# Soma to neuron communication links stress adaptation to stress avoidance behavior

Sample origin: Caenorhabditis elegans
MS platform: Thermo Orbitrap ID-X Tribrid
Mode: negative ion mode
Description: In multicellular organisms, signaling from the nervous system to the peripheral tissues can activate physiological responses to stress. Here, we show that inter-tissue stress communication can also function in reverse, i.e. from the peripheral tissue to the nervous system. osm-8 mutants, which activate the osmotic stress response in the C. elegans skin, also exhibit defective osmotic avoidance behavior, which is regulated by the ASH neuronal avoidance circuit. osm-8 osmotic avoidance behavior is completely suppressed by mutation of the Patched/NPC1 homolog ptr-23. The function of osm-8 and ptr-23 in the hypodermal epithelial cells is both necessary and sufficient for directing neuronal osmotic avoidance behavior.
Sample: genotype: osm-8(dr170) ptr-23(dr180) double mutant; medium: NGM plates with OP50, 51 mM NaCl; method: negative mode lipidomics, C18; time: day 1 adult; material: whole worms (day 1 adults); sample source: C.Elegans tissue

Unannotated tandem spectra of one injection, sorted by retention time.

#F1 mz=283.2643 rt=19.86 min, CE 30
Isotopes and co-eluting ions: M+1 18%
283.198: 1;
283.264: 100;
283.329: 1;
283.346: 1

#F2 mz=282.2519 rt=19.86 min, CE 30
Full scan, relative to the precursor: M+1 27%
69.410: 6;
105.727: 8;
127.976: 6;
170.098: 6;
282.252: 100

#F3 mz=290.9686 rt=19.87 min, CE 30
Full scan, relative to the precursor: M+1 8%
59.014: 10;
61.988: 100;
191.846: 5;
193.072: 5;
233.205: 6

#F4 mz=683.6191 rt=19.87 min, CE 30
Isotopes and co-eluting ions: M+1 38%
132.175: 100;
152.186: 93;
191.200: 86;
326.366: 95

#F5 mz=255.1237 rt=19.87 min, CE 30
255.087: 1;
255.162: 1;
255.199: 6;
255.233: 100;
255.259: 2

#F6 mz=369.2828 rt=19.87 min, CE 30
51.964: 12;
59.014: 30;
99.009: 23;
369.283: 100

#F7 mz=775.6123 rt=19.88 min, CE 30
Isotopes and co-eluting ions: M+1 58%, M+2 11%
83.004: 12;
116.971: 12;
305.249: 79;
306.253: 33;
310.859: 15;
329.738: 13;
389.253: 30;
406.279: 15;
427.507: 13;
716.593: 100;
717.587: 37;
731.068: 13

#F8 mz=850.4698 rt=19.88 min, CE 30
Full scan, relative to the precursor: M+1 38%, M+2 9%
107.132: 88;
111.124: 97;
140.424: 100;
275.684: 97;
281.236: 98

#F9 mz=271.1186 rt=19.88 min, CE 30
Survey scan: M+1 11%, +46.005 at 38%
59.014: 41;
83.111: 28;
87.009: 52;
223.099: 29;
271.121: 100

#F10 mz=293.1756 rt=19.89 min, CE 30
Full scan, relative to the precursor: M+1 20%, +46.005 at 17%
76.085: 13;
192.116: 16;
193.160: 100;
249.185: 32;
293.178: 64

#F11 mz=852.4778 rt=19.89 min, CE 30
371.738: 78;
389.701: 74;
465.254: 100;
640.661: 71

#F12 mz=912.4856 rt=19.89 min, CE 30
121.030: 100;
144.800: 75;
247.414: 86;
359.389: 77

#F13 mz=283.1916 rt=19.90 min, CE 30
283.197: 1;
283.264: 100;
283.347: 1

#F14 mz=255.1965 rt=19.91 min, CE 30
173.046: 11;
255.199: 100

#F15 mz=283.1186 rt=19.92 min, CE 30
282.252: 2;
283.198: 1;
283.264: 100

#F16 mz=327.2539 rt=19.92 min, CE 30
59.014: 74;
327.257: 100

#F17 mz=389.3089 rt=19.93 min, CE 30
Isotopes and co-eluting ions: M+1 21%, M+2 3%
59.014: 100

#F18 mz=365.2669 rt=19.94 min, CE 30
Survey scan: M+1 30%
69.071: 8;
69.089: 8;
283.265: 100;
365.268: 20

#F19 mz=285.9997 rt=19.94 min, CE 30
59.014: 100;
91.084: 11;
225.980: 19;
235.972: 12

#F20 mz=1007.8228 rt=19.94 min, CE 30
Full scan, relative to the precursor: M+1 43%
168.790: 4;
267.233: 8;
279.233: 73;
279.269: 6;
280.237: 5;
281.248: 100;
281.285: 7;
282.252: 31;
283.263: 19;
295.265: 10;
743.591: 6;
1007.822: 52

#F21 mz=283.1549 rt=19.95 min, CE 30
283.199: 1;
283.264: 100;
283.347: 1

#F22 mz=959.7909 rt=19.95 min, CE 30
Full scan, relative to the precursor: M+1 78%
207.839: 100;
280.915: 80;
281.247: 77;
601.041: 98

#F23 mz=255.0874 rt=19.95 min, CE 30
255.125: 1;
255.162: 1;
255.199: 6;
255.233: 100

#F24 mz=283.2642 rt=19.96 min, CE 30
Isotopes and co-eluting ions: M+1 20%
283.198: 1;
283.264: 100;
283.347: 1

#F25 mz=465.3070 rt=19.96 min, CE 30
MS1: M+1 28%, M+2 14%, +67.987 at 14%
59.014: 100;
283.267: 7;
405.288: 37

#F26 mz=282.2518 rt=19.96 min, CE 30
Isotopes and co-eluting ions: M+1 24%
52.997: 5;
63.010: 6;
197.809: 6;
282.252: 100

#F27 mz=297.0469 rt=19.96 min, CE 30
59.014: 100;
121.029: 89;
215.093: 75;
297.049: 98

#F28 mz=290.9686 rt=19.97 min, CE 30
59.014: 12;
61.988: 100;
69.884: 5;
127.002: 8

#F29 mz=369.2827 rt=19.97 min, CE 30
51.000: 9;
59.014: 26;
99.008: 25;
369.285: 100

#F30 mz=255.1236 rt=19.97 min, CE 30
255.199: 5;
255.233: 100

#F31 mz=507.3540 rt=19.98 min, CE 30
59.014: 100;
115.124: 30;
174.137: 30

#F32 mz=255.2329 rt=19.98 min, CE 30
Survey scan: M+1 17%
255.123: 1;
255.161: 1;
255.199: 5;
255.233: 100;
255.287: 1;
255.303: 1

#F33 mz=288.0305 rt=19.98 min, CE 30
59.014: 100;
185.962: 5;
203.973: 12;
227.973: 16;
228.981: 4

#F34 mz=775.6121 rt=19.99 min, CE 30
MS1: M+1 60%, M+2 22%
152.996: 13;
305.248: 86;
306.253: 17;
381.198: 7;
715.592: 100;
716.596: 27

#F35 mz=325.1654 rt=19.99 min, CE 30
102.114: 35;
325.165: 100

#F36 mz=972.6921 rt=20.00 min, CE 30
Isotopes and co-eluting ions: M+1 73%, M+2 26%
157.843: 89;
269.250: 86;
340.971: 96;
617.627: 100

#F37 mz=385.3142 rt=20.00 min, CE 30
59.014: 100;
212.166: 34;
369.283: 90;
385.313: 60

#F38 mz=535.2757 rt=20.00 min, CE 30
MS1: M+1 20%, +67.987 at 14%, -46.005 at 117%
59.014: 100;
284.060: 67;
395.988: 67

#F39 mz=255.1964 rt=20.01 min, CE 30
255.163: 1;
255.199: 5;
255.233: 100

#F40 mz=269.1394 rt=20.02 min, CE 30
269.140: 11;
269.178: 11;
269.213: 68;
269.249: 100

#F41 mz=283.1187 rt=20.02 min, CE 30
282.253: 1;
283.198: 1;
283.264: 100;
283.329: 1;
283.347: 1

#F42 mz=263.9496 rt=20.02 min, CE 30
56.189: 94;
61.040: 89;
62.270: 96;
63.649: 96;
91.765: 100;
107.769: 97;
118.610: 88;
125.545: 93

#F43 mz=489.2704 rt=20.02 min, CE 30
57.085: 38;
59.014: 100;
87.009: 65;
372.238: 44

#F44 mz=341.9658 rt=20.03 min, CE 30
61.988: 15;
64.079: 12;
68.996: 20;
112.986: 100

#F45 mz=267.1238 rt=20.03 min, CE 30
78.296: 100

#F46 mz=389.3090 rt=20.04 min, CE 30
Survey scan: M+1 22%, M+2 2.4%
59.014: 100

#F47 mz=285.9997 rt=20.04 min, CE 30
59.014: 100;
59.932: 10

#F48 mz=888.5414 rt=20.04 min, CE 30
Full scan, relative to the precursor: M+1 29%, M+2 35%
407.414: 100;
508.842: 92;
509.493: 91;
547.931: 98

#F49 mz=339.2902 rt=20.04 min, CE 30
88.923: 12;
179.070: 14;
231.990: 12;
237.042: 13;
339.286: 100

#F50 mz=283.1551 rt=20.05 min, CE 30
283.198: 1;
283.264: 100;
283.347: 1

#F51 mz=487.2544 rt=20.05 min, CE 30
59.014: 100;
85.084: 40;
86.054: 39

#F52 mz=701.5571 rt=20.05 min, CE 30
81.798: 14;
116.228: 15;
168.335: 14;
641.570: 100

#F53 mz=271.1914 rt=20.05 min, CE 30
59.014: 94;
67.993: 50;
271.194: 100

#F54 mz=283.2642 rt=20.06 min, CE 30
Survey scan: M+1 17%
283.198: 1;
283.264: 100;
283.329: 1;
283.347: 1

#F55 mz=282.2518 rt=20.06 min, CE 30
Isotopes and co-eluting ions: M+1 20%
59.014: 6;
67.169: 4;
68.395: 4;
109.421: 6;
192.899: 5;
282.252: 100

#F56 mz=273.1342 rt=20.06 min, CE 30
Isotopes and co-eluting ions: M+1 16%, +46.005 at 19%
57.035: 19;
59.014: 67;
87.009: 52;
126.971: 22;
169.088: 31;
193.877: 20;
213.078: 61;
246.101: 23;
273.132: 100

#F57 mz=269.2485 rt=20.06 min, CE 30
59.014: 9;
269.250: 100

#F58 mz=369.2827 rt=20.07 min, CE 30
59.014: 36;
86.877: 13;
99.009: 21;
369.283: 100

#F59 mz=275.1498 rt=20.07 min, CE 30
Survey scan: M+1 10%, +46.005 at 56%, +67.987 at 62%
54.549: 35;
59.014: 100;
73.030: 37;
81.613: 41

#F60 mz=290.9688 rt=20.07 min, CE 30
59.014: 11;
61.988: 100;
108.896: 4;
127.001: 5;
150.949: 4

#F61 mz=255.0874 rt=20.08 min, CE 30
173.045: 100

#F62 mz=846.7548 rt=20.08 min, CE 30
149.201: 100;
216.715: 91;
495.564: 83;
680.192: 100

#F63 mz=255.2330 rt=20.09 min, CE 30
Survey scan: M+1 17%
173.045: 1;
255.233: 100

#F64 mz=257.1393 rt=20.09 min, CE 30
256.237: 81;
257.104: 67;
257.139: 59;
257.173: 46;
257.210: 45;
257.241: 100

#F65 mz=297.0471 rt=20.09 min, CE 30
87.009: 51;
103.077: 42;
121.030: 59;
122.071: 40;
175.125: 45;
279.194: 40;
297.049: 100

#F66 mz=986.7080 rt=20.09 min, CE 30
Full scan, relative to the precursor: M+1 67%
120.471: 77;
169.527: 81;
188.456: 88;
200.076: 71;
269.249: 100;
273.719: 75

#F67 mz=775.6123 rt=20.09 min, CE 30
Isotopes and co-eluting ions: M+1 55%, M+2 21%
101.007: 7;
305.249: 29;
631.262: 8;
715.592: 100;
716.596: 29

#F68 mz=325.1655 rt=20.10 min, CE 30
65.975: 56;
80.880: 56;
174.833: 59;
325.170: 100

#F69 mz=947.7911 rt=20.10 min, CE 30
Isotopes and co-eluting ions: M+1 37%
142.986: 95;
209.281: 95;
659.870: 100

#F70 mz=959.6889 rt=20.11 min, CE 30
101.329: 80;
143.300: 100;
208.688: 85;
281.252: 82;
471.082: 77

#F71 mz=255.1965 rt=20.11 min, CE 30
255.163: 1;
255.200: 5;
255.233: 100

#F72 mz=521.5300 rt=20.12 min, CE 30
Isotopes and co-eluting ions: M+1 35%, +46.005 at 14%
62.767: 5;
63.647: 5;
174.283: 5;
177.972: 6;
354.308: 5;
521.530: 100

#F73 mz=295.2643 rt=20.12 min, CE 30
65.924: 16;
81.074: 15;
133.923: 16;
205.056: 15;
241.031: 15;
295.267: 100

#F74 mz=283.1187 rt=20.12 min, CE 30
282.252: 1;
283.264: 100

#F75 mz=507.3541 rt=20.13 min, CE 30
59.014: 100;
61.988: 27;
64.988: 27;
133.828: 28;
391.152: 27;
472.321: 29

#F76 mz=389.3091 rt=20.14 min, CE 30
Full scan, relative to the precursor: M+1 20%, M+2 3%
59.014: 100

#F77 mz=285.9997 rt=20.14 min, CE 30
59.014: 100;
87.905: 16;
118.071: 15;
160.928: 13;
184.919: 15

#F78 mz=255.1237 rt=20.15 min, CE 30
255.124: 1;
255.162: 1;
255.200: 4;
255.233: 100

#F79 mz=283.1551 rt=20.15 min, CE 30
283.264: 100;
283.347: 1

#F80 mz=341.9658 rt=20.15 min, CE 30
59.014: 9;
68.996: 11;
112.985: 100

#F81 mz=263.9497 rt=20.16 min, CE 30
55.770: 82;
58.881: 84;
60.766: 90;
71.168: 83;
79.668: 72;
98.669: 90;
118.843: 100;
166.448: 94;
198.418: 88

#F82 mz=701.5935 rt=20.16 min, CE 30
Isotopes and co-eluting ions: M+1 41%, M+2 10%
81.014: 18;
463.193: 21;
641.569: 100

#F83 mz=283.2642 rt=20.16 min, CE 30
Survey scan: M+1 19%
283.198: 1;
283.264: 100;
283.328: 1;
283.347: 1

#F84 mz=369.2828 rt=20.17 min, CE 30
59.014: 16;
99.009: 16;
122.907: 10;
369.287: 100

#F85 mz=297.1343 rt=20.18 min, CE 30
89.923: 100

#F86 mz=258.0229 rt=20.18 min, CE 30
54.039: 47;
112.985: 63;
173.046: 100

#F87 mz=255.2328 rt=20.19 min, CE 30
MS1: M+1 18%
255.161: 1;
255.199: 5;
255.233: 100;
255.287: 1;
255.304: 1

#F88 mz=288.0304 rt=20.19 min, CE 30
59.014: 100;
185.962: 4;
203.973: 10;
227.973: 16;
228.980: 4

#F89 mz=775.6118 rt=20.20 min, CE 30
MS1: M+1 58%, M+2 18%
95.958: 8;
113.943: 7;
305.248: 19;
715.590: 100;
716.593: 23

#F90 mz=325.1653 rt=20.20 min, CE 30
79.871: 63;
325.167: 100

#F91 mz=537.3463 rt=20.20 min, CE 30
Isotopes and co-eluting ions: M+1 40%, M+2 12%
57.476: 22;
59.014: 100;
67.231: 23;
107.573: 22;
112.726: 24;
336.076: 21;
338.554: 24;
477.327: 60
